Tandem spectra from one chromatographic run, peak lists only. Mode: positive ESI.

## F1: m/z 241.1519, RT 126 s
"ProductMz","intensity %"
"89.0582","100"
"134.0873","63"
"90.0629","49"
"133.0844","47"
"196.1239","19"
"241.1479","13"
"178.1155","12"
"177.1127","11"
"135.0883","9"
"152.0951","8"
"91.0623","8"
"239.1552","7"
"192.1031","5"
"223.1453","5"

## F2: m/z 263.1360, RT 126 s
"ProductMz","intensity %"
"261.1289","100"
"263.1339","36"
"86.0938","7"
"144.0827","3"
"246.0896","3"

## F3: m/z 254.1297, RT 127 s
"ProductMz","intensity %"
"239.1467","100"
"133.0837","53"
"89.0581","47"
"103.0379","26"
"207.1221","18"
"177.1117","13"
"121.0833","7"
"131.0689","6"
"87.0426","5"
"151.0947","5"
"235.1155","4"
"107.0661","4"

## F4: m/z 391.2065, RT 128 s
"ProductMz","intensity %"
"391.2023","100"
"230.1384","94"
"355.1823","54"
"373.2000","34"
"307.1654","17"
"232.1385","16"
"229.1149","15"
"243.1339","14"
"273.1672","13"
"201.0764","13"
"116.0631","12"
"357.1432","11"
"128.0713","10"
"184.0948","10"

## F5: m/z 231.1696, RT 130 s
"ProductMz","intensity %"
"231.1673","100"
"116.0679","90"
"132.0991","36"
"117.0726","28"
"86.0961","26"
"87.0959","16"
"185.1614","16"
"129.1015","10"
"229.1465","7"
"141.1148","7"
"118.0699","6"
"164.1012","5"
"131.0947","5"
"130.0858","5"

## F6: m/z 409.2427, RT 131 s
"ProductMz","intensity %"
"213.1223","100"
"407.1654","12"
"169.1315","9"
"125.0989","7"
"228.1012","6"
"238.1122","6"
"315.0154","5"
"222.1071","5"
"169.0102","5"
"199.0525","5"
"312.1944","5"
"182.0756","5"
"173.0949","5"
"406.2077","5"

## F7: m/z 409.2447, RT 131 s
"ProductMz","intensity %"
"213.1236","100"
"407.1760","27"
"409.2393","25"
"169.1327","13"
"211.1167","10"
"357.2314","9"
"375.1628","9"
"112.0910","9"
"116.0698","9"
"313.1866","9"
"182.0756","8"
"380.6711","8"
"154.0370","8"
"232.1130","7"

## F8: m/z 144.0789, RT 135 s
"ProductMz","intensity %"
"144.0788","100"
"89.0373","10"
"115.0572","7"
"142.0596","7"
"117.0691","6"

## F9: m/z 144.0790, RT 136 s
"ProductMz","intensity %"
"144.0783","100"
"127.0711","20"
"122.0148","16"
"121.9760","10"
"83.0849","10"
"115.9599","9"
"81.0708","7"
"115.0590","7"
"98.9677","5"
"128.0185","5"

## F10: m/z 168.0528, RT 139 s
"ProductMz","intensity %"
"168.0528","100"
"139.0510","28"
"146.0410","13"
"148.0564","10"
"137.1213","8"
"135.0469","8"
"143.9956","8"
"126.0412","7"
"100.0271","6"
"150.0492","6"
"125.9833","6"
"146.1061","6"
"144.9801","5"
"143.0003","4"

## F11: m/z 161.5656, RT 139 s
"ProductMz","intensity %"
"139.0507","100"
"126.0406","65"
"145.0140","28"
"148.0559","22"
"104.0305","18"
"113.0360","16"
"135.0487","9"
"148.0173","9"
"143.8302","9"
"122.0395","8"
"147.0386","8"
"116.9609","8"
"120.0784","8"
"86.0946","7"

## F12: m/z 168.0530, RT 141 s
"ProductMz","intensity %"
"168.0538","100"
"139.0521","54"
"148.0556","19"
"139.9783","18"
"135.0460","17"
"93.0300","9"
"124.0285","8"
"151.0961","8"
"84.9590","6"
"126.0420","6"
"146.0397","6"
"132.9810","6"
"109.0629","6"
"123.0858","5"

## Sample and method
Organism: Homo sapiens
Mass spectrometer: maXis
Study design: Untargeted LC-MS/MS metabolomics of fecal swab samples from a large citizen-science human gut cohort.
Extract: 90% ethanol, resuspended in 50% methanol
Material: feces
Clinical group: unhealthy (not otherwise specified)
Data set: AmericanGut3K dataset
Keywords: Fecal
Accession: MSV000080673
